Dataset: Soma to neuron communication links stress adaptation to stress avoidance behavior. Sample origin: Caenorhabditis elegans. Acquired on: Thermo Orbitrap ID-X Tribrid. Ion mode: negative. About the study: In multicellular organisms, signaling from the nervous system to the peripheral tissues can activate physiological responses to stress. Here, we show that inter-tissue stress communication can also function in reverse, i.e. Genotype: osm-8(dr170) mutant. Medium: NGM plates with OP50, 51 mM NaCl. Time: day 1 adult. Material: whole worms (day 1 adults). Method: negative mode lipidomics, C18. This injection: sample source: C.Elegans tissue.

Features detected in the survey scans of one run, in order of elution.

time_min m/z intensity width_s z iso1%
7.49 409.208 3.8e4 70 - -
7.51 758.476 2.3e5 9 1 49
7.51 436.182 4.7e4 56 - -
7.54 323.295 1.7e5 9 - -
7.54 798.528 1.5e5 24 1 45
7.54 918.547 1.2e5 14 - -
7.54 720.460 6.3e4 6 - -
7.54 362.190 4.1e4 35 - -
7.54 435.187 3.7e4 61 - -
7.54 498.219 3.4e4 12 - -
7.54 381.009 3.4e4 14 - -
7.57 743.486 5.3e4 6 - -
7.57 846.585 4.9e4 8 - -
7.57 254.221 4.6e4 123 - -
7.57 494.224 3.8e4 73 - -
7.59 603.302 3.7e4 50 - -
7.62 757.480 4.4e4 6 - -
7.62 455.374 4.0e4 23 - -
7.62 369.228 3.9e4 18 - -
7.64 874.559 1.5e5 12 1 55
7.64 645.295 5.6e4 8 - -
7.64 573.291 4.2e4 59 - -
7.64 427.270 4.0e4 44 - -
7.64 284.122 3.8e4 40 - -
7.64 603.338 3.8e4 12 - -
7.64 607.297 3.7e4 23 - -
7.67 919.550 5.4e4 11 - -
7.67 889.536 5.1e4 9 - -
7.67 331.212 4.7e4 29 - -
7.67 910.580 4.4e4 6 - -
7.67 469.244 3.7e4 58 - -
7.67 446.247 3.5e4 21 - -
7.67 547.239 3.5e4 53 - -
7.67 822.528 3.4e4 12 - -
7.69 1050.565 6.5e4 11 - -
7.69 257.240 6.0e4 94 - -
7.69 587.307 3.5e4 43 - -
7.72 281.176 3.8e4 62 - -
7.72 270.215 3.4e4 26 - -
7.74 758.534 1.4e5 9 - -
7.74 755.486 1.2e5 9 - -
7.74 764.487 1.1e5 8 - -
7.77 767.486 1.1e5 8 - -
7.77 348.174 3.4e4 18 - -
7.79 711.448 2.2e5 9 1 46
7.79 784.492 2.1e5 9 1 55
7.79 790.502 1.8e5 9 1 64
7.79 450.198 4.3e4 15 - -
7.82 875.504 1.1e5 8 - -
7.84 392.200 3.9e4 50 - -
7.84 619.297 3.4e4 24 - -
7.87 455.374 7.3e4 17 - -
7.90 719.466 7.0e4 6 - -
7.90 436.182 3.7e4 15 - -
7.90 420.232 3.7e4 29 - -
7.92 850.559 1.1e5 9 1 48
7.92 786.529 1.0e5 9 1 66
7.92 579.302 4.2e4 27 - -
7.92 770.504 4.1e4 11 - -
7.95 708.461 1.3e5 8 1 37
7.95 869.517 1.3e5 8 1 57
7.95 435.187 4.6e4 35 - -
7.95 429.285 4.0e4 97 - -
7.95 397.259 3.7e4 53 - -
7.97 737.463 1.4e5 9 1 45
7.97 507.478 9.1e4 17 - -
7.97 781.502 6.7e4 8 - -
7.97 731.486 5.4e4 8 - -
7.97 457.317 4.2e4 33 - -
7.97 399.311 3.9e4 9 - -
7.97 332.179 3.6e4 17 - -
7.97 415.306 3.5e4 38 - -
7.97 427.343 3.5e4 18 - -
8.00 1026.565 7.9e4 15 1 65
8.00 353.342 4.7e4 40 - -
8.00 286.138 4.2e4 14 - -
8.00 577.323 4.1e4 36 - -
8.00 376.205 3.9e4 50 - -
8.00 479.213 3.6e4 67 - -
8.00 357.264 3.6e4 41 - -
8.02 865.535 7.6e4 14 1 75
8.02 838.515 5.1e4 12 - -
8.02 479.249 5.0e4 119 - -
8.02 416.237 3.8e4 46 - -
8.02 397.296 3.7e4 62 - -
8.05 573.291 5.9e4 29 - -
8.05 848.544 5.7e4 15 - -
8.05 395.316 4.6e4 44 - -
8.05 402.221 4.1e4 14 - -
8.05 545.333 4.0e4 24 - -
8.05 443.301 3.9e4 53 - -
8.05 257.212 3.9e4 11 - -
8.05 593.318 3.8e4 40 - -
8.05 617.317 3.7e4 23 - -
8.05 433.171 3.6e4 53 - -
8.07 794.497 1.8e5 8 1 40
8.07 519.317 5.2e4 58 - -
8.07 559.349 5.1e4 23 - -
8.07 469.353 4.7e4 62 - -
8.07 367.249 4.4e4 41 - -
